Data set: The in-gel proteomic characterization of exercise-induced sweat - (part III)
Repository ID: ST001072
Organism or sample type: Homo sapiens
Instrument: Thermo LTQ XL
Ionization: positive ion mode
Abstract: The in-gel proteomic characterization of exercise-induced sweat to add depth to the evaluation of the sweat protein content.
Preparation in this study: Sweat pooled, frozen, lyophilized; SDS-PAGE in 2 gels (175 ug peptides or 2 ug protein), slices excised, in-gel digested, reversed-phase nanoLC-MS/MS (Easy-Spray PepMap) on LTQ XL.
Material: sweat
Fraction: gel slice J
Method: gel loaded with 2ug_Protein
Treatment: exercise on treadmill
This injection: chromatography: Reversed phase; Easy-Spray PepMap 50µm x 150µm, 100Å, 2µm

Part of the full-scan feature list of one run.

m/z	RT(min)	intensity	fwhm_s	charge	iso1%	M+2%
788.379	16.57	5.4e5	90	1	35	9
515.328	16.66	1.1e6	144	1	22	4
886.496	17.84	1.1e6	40	1	42	13
908.478	17.84	5.8e5	33	1	42	10
486.363	18.29	1.7e6	77	1	25	4
508.345	18.29	5.2e5	64	1	28	4
564.766	19.22	1.5e6	34	2	56	-
513.313	19.22	8.3e5	41	1	22	-
1128.525	19.22	5.3e5	34	1	58	17
814.403	19.22	4.8e5	41	1	39	8
1045.561	21.17	4.6e5	30	1	47	19
772.336	21.54	3.4e6	20	3	120	-
679.639	21.54	8.1e5	20	3	100	-
1158.000	21.54	8.0e5	20	2	125	-
777.007	21.76	9.2e5	23	3	126	-
678.780	21.95	5.3e7	27	2	66	-
1356.553	21.95	2.0e7	21	1	66	33
1092.442	21.95	5.0e6	27	1	55	22
748.290	21.95	3.3e6	27	1	30	6
1021.405	21.95	3.2e6	27	1	45	16
1193.489	21.95	2.1e6	21	1	62	23
1378.534	21.95	1.4e6	21	1	75	-
697.752	21.95	1.4e6	21	2	61	-
597.248	21.95	9.9e5	21	2	61	-
496.184	21.95	8.3e5	27	1	22	-
588.260	21.95	7.9e5	41	1	22	-
705.738	21.95	6.8e5	27	1	23	-
690.754	21.95	6.6e5	48	2	89	-
1394.498	21.95	6.3e5	21	1	72	40
669.775	21.95	6.2e5	27	2	61	-
511.206	21.95	6.2e5	27	2	43	-
358.207	21.95	5.6e5	34	-	-	-
468.189	21.95	4.9e5	27	-	-	-
861.374	22.03	2.7e6	27	1	42	12
689.769	22.03	1.7e6	27	2	62	-
443.039	22.03	1.4e6	128	1	12	20
546.724	22.03	8.5e5	27	2	44	-
886.496	22.03	8.0e5	108	1	43	9
421.057	22.03	5.1e5	138	1	13	28
685.787	22.32	7.9e6	33	2	72	-
